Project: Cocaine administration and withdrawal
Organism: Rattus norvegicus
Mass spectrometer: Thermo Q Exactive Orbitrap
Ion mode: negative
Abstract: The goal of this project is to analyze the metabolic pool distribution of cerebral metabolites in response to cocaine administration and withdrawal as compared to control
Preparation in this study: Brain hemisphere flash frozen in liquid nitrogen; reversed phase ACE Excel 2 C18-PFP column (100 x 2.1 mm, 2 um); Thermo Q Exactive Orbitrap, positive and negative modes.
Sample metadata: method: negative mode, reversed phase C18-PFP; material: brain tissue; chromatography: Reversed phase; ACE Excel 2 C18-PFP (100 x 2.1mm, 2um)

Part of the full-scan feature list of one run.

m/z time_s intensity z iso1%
400.9 313 1.3e4 - -
167.0 313 1.2e4 - -
594.7 313 1.1e4 - -
678.6 313 1.0e4 - -
375.3 313 9.3e3 - -
314.4 313 8.3e3 - -
490.1 313 8.1e3 - -
458.4 313 7.1e3 - -
530.5 313 6.8e3 - -
629.3 313 6.3e3 - -
179.2 313 6.3e3 - -
466.9 313 5.9e3 - -
805.7 313 5.2e3 - -
606.6 314 1.6e4 - -
451.1 314 1.5e4 - -
431.2 314 1.4e4 1 46
974.5 314 9.1e3 - -
795.5 314 8.0e3 - -
701.4 314 7.1e3 - -
164.1 314 7.0e3 - -
434.3 314 7.0e3 - -
852.0 314 6.6e3 - -
158.1 314 6.4e3 - -
394.3 314 6.3e3 - -
713.4 314 6.0e3 - -
945.4 314 5.3e3 - -
435.2 314 2.3e4 1 27
438.4 314 2.0e4 - -
581.2 314 1.9e4 1 41
685.5 314 1.8e4 - -
479.3 314 1.4e4 - -
790.4 314 1.3e4 - -
205.1 314 1.2e4 - -
418.3 314 1.2e4 - -
782.5 314 1.2e4 - -
635.6 314 1.1e4 - -
924.7 314 1.0e4 - -
497.3 314 1.0e4 - -
363.3 314 9.9e3 - -
414.5 314 9.8e3 - -
